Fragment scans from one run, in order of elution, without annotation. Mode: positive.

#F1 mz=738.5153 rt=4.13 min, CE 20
73.028,115
73.064,145
87.044,152
87.080,259
89.060,999
101.060,234
101.096,229
103.076,517
115.111,185
117.092,121
129.090,206
133.086,740
145.122,196
147.101,444
159.139,119
161.117,120
177.112,340
191.127,244
203.164,117
205.143,163
235.153,148
249.171,143
301.119,617
302.121,160
333.144,748
736.317,181
736.511,210

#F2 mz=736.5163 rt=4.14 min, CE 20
85.065,155
87.044,179
87.080,178
89.060,999
101.060,224
101.096,203
103.076,608
115.112,159
117.092,132
129.091,145
131.106,199
133.085,794
147.101,428
159.138,166
177.111,222
191.128,356
205.144,151
235.154,176
301.119,938
302.121,185
733.915,115
736.511,126

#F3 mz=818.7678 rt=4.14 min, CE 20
73.064,136
87.044,163
87.080,235
89.060,999
101.059,188
101.096,151
103.076,397
115.113,123
117.091,192
129.091,177
133.086,743
145.123,148
147.102,473
159.137,121
161.117,163
177.111,343
191.128,263
205.145,126
235.152,133
313.272,228
333.145,143
393.240,539
394.244,141

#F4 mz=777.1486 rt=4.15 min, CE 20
73.065,161
87.045,154
87.081,214
89.059,999
101.060,183
101.096,331
103.075,577
115.112,131
117.092,144
129.091,138
131.106,112
133.086,579
145.123,157
147.102,340
159.139,152
161.117,103
177.112,286
191.127,289
205.144,143
333.144,189
774.338,108
774.542,131
774.935,129
775.539,111

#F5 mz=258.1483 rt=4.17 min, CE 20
157.101,164
258.149,999

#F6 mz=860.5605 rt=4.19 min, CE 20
87.043,83
87.080,98
89.060,236
101.060,82
101.096,83
103.076,167
115.112,102
117.091,75
133.086,252
147.103,148
159.139,100
177.111,79
191.127,70
235.153,75
393.242,148
414.300,767
415.305,306
432.311,704
433.314,308
434.315,70
448.310,80
450.322,999
451.323,349
452.328,88
860.565,511

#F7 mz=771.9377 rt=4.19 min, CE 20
73.028,127
87.044,188
87.081,151
89.060,999
101.060,148
101.096,137
103.075,441
115.112,131
117.093,116
129.090,139
131.106,140
133.086,714
145.121,200
147.102,385
159.138,138
161.117,131
177.112,211
191.128,276
205.141,122
333.144,810
334.147,216

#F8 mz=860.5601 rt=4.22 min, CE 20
73.028,82
87.080,85
89.059,343
101.096,114
103.076,276
117.090,91
131.106,101
133.087,231
145.122,107
147.102,218
159.136,102
161.116,76
177.110,103
191.126,116
235.155,76
393.240,135
414.298,820
415.302,279
416.308,88
432.309,751
433.314,235
448.305,77
450.320,999
451.324,424
452.331,86
842.549,97
858.604,86
860.564,372

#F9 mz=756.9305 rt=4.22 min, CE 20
85.065,91
87.044,104
87.081,155
89.060,999
99.080,103
101.060,148
101.097,145
103.075,405
117.090,157
129.090,88
133.085,669
145.122,138
147.101,319
159.136,134
177.112,205
184.073,348
191.128,308
205.143,122
249.167,106
301.118,377
321.182,101
756.938,93

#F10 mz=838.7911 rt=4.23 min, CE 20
73.028,145
87.044,250
87.080,279
89.060,999
99.080,166
101.060,242
101.096,326
103.076,433
115.112,185
129.089,136
131.107,152
133.086,667
145.122,209
147.101,483
161.115,139
177.112,349
191.128,298
205.142,280
450.322,166

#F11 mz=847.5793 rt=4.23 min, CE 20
73.065,167
87.044,170
87.081,282
89.059,999
101.097,198
103.075,460
117.090,171
133.086,695
145.122,179
147.102,366
155.010,219
159.138,280
177.112,247
191.127,360
313.274,331
339.287,149
393.240,561
394.247,181
417.241,274
419.256,277
844.793,151
845.475,160
847.587,229

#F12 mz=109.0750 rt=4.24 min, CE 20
109.076,999

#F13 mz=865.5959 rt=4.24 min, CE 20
73.065,202
87.080,304
89.059,999
101.060,214
101.095,217
103.076,427
115.112,172
117.092,197
131.108,249
133.086,552
145.120,234
147.102,433
159.137,191
177.112,220
191.127,431
205.143,170
393.239,190
414.299,314
415.301,166
417.238,198
432.310,167
450.321,483
451.326,319
862.583,351
865.604,272

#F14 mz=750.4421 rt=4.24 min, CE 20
73.028,83
73.065,99
87.044,145
87.081,131
89.060,739
101.060,97
101.096,155
103.075,320
115.112,122
117.092,136
129.092,91
133.086,481
145.123,102
147.102,371
159.138,131
177.112,218
191.128,234
205.145,100
301.119,999
302.121,179
748.321,80
748.525,127
748.730,80

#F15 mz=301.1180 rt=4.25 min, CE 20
255.113,999

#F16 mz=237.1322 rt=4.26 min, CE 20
88.039,669
103.039,453
107.086,462
134.097,999

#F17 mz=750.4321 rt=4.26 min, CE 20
73.028,84
85.065,76
87.044,115
87.081,108
89.060,665
101.060,98
101.096,78
103.075,308
115.112,93
117.091,142
129.090,88
131.106,69
133.086,410
145.123,117
147.101,281
159.138,64
161.116,72
177.112,120
191.127,173
205.141,93
301.118,999
302.120,202
315.134,85
748.118,64
748.525,126
750.436,146

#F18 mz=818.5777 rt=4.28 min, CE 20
73.029,141
87.044,151
87.080,221
89.060,999
101.060,300
101.096,229
103.075,482
115.111,138
117.091,204
131.107,178
133.086,687
145.123,123
147.102,396
159.138,176
177.111,251
191.127,241
205.142,147
249.170,128
313.272,191
333.143,130
393.242,497

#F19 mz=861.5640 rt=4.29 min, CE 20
73.028,73
87.080,150
89.060,408
101.096,124
103.076,294
115.112,88
117.091,96
131.106,77
133.086,293
145.122,84
147.102,163
161.116,82
191.126,112
393.241,167
414.301,997
415.305,256
432.311,813
433.314,316
450.321,999
451.325,381
452.327,96
858.588,75
859.581,108
861.574,307

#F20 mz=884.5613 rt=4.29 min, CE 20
87.080,109
89.060,291
101.060,64
103.076,121
115.113,75
133.085,170
145.121,65
147.101,135
159.139,96
177.112,83
191.128,66
414.300,760
415.303,228
417.234,76
432.311,712
433.313,244
450.322,999
451.325,308
884.563,320

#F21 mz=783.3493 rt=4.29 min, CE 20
73.028,172
73.065,107
87.045,195
87.081,165
89.060,999
101.060,248
101.096,220
103.075,532
115.112,185
117.091,153
129.090,132
131.107,150
133.086,773
145.122,233
147.101,513
177.111,167
184.074,336
191.127,208
235.153,104
301.119,183
333.144,830
334.150,168
783.344,243

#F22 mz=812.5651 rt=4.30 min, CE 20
73.065,148
87.043,138
87.080,229
89.060,999
101.059,246
101.096,230
103.075,582
115.112,198
117.091,184
131.106,172
133.086,860
145.123,158
147.101,389
159.137,225
161.117,201
177.111,270
191.127,327
203.161,142
205.142,230
235.153,144
301.118,175
583.255,294
584.263,144
810.153,156
810.598,140

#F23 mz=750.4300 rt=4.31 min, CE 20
73.028,78
73.064,77
85.065,60
87.044,68
87.081,122
89.059,464
101.059,61
101.096,74
103.075,331
115.112,108
117.091,68
129.090,73
131.107,63
133.086,454
145.122,71
147.101,221
159.137,72
177.112,138
191.127,142
205.143,85
301.117,999
302.120,183
303.124,49
315.135,80
748.129,65
748.324,72
748.520,69
750.433,159

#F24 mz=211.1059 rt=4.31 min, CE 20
70.065,789
89.060,673
211.106,999

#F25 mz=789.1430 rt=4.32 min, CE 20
73.028,142
73.064,159
87.043,195
87.081,159
89.060,999
101.059,163
101.096,333
103.076,717
115.112,133
117.090,168
129.090,165
131.107,156
133.086,800
143.107,126
145.122,179
147.101,557
159.138,156
161.116,208
177.112,331
184.071,214
191.127,323
205.142,192
235.154,159
333.142,246
786.559,129
786.601,271
787.547,127
787.601,187

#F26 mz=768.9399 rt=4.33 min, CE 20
73.065,115
87.044,155
87.081,144
89.060,919
101.060,244
101.097,118
103.076,628
115.112,195
117.091,105
129.090,177
131.106,127
133.086,680
134.090,94
145.122,174
147.101,466
159.138,187
161.116,116
177.112,324
191.127,275
205.144,177
235.153,146
333.144,999
334.147,174
766.139,115
766.335,115
768.936,161

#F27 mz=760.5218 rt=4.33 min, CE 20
73.028,95
87.044,154
87.081,212
89.060,999
101.059,220
101.096,169
103.075,515
115.112,125
117.091,202
129.092,121
131.106,149
133.086,667
145.121,184
147.102,269
159.138,167
161.118,98
177.111,318
184.073,700
191.128,273
205.142,143
249.169,114
301.118,385
309.181,102
758.569,952

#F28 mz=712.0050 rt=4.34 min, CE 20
85.064,77
87.044,84
87.081,146
89.060,557
101.060,79
101.096,83
103.076,306
117.091,97
129.092,68
133.086,445
145.123,86
147.101,264
159.138,82
161.118,83
177.111,91
191.127,138
301.118,999
302.121,231
710.498,86

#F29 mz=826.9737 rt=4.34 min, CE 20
73.065,174
87.044,173
87.080,378
89.060,999
101.059,221
101.097,232
103.075,666
115.112,201
117.091,169
131.106,230
133.085,785
145.121,206
147.101,388
159.137,239
177.111,212
191.127,325
205.144,186
235.153,138
524.370,351
525.375,140
824.166,140
824.575,183
826.979,183

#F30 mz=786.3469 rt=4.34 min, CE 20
73.065,119
85.066,97
87.044,154
87.081,124
89.060,999
101.060,162
101.096,304
103.076,310
115.111,119
117.091,200
129.091,100
133.086,574
145.122,151
147.101,384
159.137,162
161.118,119
177.111,257
184.072,415
191.127,247
205.142,171
235.153,132
333.148,119
783.561,127
783.953,104
784.585,256
786.352,134

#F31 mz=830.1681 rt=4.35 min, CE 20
87.044,194
87.080,264
89.060,999
101.059,204
101.096,233
103.075,644
115.113,202
131.107,149
133.086,715
145.121,193
147.101,458
161.116,155
177.111,403
191.128,245
205.143,190
496.344,156
524.369,516
525.374,164
828.581,160

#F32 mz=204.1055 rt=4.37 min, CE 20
81.070,886
100.113,999

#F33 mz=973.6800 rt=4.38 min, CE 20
89.060,22
496.340,84
497.346,26
522.356,311
523.360,99
524.371,999
525.377,337
526.380,57
973.687,37

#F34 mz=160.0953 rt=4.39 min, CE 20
98.096,999
160.097,473

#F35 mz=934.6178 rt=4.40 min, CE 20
89.059,44
147.101,20
496.339,726
497.344,359
498.345,64
522.357,253
523.359,100
524.371,999
525.375,314
526.377,57

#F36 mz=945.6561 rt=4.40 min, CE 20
496.340,999
497.344,270
498.345,60
510.357,25
524.369,32
945.657,31

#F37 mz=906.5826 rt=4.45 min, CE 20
496.340,999
497.344,296
498.345,59

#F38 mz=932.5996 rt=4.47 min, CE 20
496.340,999
497.343,323
498.348,62
520.341,40
522.354,139
523.357,50
524.372,343
525.376,118

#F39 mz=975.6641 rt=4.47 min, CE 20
480.345,116
496.341,999
497.345,247
522.359,239
523.360,105
524.371,852
525.375,349
544.339,98

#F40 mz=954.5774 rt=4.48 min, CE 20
496.340,999
497.343,289
498.347,52
520.340,99
522.357,262
523.362,79
524.371,398
525.372,70
544.340,34

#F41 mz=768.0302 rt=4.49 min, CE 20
85.066,155
87.044,242
89.060,999
101.061,202
103.076,611
117.091,163
131.107,168
133.086,561
147.101,273
161.118,151
177.111,307
191.127,390
235.154,145
524.375,160

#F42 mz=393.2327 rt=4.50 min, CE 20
71.085,171
85.101,146
98.984,182
155.010,999
239.235,178
376.261,203

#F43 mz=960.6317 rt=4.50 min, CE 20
496.339,208
497.346,93
520.343,34
522.358,245
523.358,132
524.372,999
525.375,295
526.378,69

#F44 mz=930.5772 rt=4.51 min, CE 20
496.339,999
497.343,282
498.346,47
520.338,30
522.355,99
523.359,32
524.370,184
525.376,37

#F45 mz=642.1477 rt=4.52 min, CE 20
89.060,77
642.153,999

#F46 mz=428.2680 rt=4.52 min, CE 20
71.085,101
81.071,40
83.085,60
85.101,51
95.085,94
97.102,43
98.984,158
99.117,32
109.102,41
123.118,39
155.010,513
173.021,82
239.236,114
257.246,23
311.257,47
313.273,999
314.277,203
315.280,31
391.227,30
393.239,837
394.242,231
395.246,26

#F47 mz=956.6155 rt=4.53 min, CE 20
496.340,999
497.342,362
498.349,55
520.340,98
521.342,29
522.356,355
523.357,112
524.371,658
525.376,182
526.377,36
544.337,34
546.359,31

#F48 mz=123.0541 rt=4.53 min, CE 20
122.096,999
123.054,424

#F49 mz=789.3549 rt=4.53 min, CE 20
87.045,280
87.081,241
89.060,999
101.060,259
101.096,230
103.076,536
133.086,947
147.101,613
159.137,322
177.112,446
191.125,268

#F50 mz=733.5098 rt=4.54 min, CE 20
85.065,175
87.044,150
89.060,999
101.060,200
101.096,184
103.075,414
133.086,664
145.122,186
147.102,305
159.137,219
161.117,163
177.113,232
191.127,231
235.154,158
583.255,220

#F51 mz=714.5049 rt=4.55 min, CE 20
73.029,183
87.081,203
89.060,999
101.059,234
103.075,454
133.085,677
147.101,360
177.111,193
191.127,324

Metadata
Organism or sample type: Homo sapiens
Acquired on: Bruker Impact II QqTOF
Preparation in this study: Serum extracted with methanol and methyl tert-butyl ether, polar phase reconstituted in acetonitrile/water; HILIC (SeQuant ZIC-pHILIC) LC-MS/MS on Bruker Impact II QqTOF, data-dependent acquisition, positive mode.
Clinical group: compensated NAFLD-related cirrhosis
Method: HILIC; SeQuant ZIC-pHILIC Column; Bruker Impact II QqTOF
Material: serum
Sample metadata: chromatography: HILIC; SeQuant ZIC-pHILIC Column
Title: Cirrhosis-related metabolomics study
